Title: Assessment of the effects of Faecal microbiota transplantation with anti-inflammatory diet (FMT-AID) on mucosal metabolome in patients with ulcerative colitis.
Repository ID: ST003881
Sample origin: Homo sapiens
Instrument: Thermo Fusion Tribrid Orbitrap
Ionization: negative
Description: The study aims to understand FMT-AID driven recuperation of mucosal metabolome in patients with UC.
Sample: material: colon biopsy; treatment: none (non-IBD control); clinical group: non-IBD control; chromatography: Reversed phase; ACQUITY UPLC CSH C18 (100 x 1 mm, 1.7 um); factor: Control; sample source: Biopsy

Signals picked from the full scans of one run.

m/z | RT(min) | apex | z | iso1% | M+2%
167.0713 | 8.69 | 1.4e4 | - | - | -
223.0284 | 8.69 | 1.2e4 | - | - | -
299.9244 | 8.69 | 8.6e3 | - | - | -
257.9191 | 8.69 | 8.6e3 | - | - | -
464.8786 | 8.69 | 8.5e3 | - | - | -
415.1402 | 8.69 | 8.1e3 | - | - | -
202.9970 | 8.72 | 7.0e4 | - | - | -
316.9481 | 8.72 | 6.9e4 | - | - | -
245.1395 | 8.72 | 6.8e4 | - | - | -
345.1557 | 8.72 | 5.5e4 | 1 | 17 | -
227.0901 | 8.72 | 4.9e4 | - | - | -
363.2026 | 8.72 | 4.6e4 | - | - | -
90.9949 | 8.72 | 3.4e4 | - | - | -
384.9355 | 8.72 | 3.0e4 | - | - | -
258.1713 | 8.72 | 2.7e4 | - | - | -
301.1196 | 8.72 | 1.9e4 | - | - | -
407.2078 | 8.72 | 1.6e4 | - | - | -
330.8994 | 8.72 | 1.1e4 | - | - | -
270.1430 | 8.72 | 1.0e4 | - | - | -
323.1249 | 8.72 | 7.9e3 | - | - | -
215.0926 | 8.72 | 7.2e3 | - | - | -
146.9232 | 8.75 | 5.3e4 | - | - | -
194.9243 | 8.75 | 4.0e4 | - | - | -
454.2215 | 8.75 | 3.5e4 | - | - | -
694.1737 | 8.75 | 3.0e4 | - | - | -
196.0107 | 8.75 | 2.6e4 | - | - | -
326.9035 | 8.75 | 2.0e4 | - | - | -
322.8869 | 8.75 | 1.7e4 | - | - | -
243.9470 | 8.75 | 1.4e4 | - | - | -
300.9023 | 8.75 | 1.4e4 | - | - | -
187.0612 | 8.75 | 1.2e4 | - | - | -
232.9319 | 8.75 | 1.1e4 | - | - | -
172.9579 | 8.75 | 9.7e3 | - | - | -
251.0309 | 8.75 | 9.2e3 | - | - | -
208.9215 | 8.75 | 8.2e3 | - | - | -
311.9346 | 8.75 | 7.5e3 | - | - | -
283.1189 | 8.75 | 6.7e3 | - | - | -
132.9424 | 8.78 | 3.7e4 | - | - | -
102.9333 | 8.78 | 1.9e4 | - | - | -
181.0869 | 8.78 | 1.4e4 | - | - | -
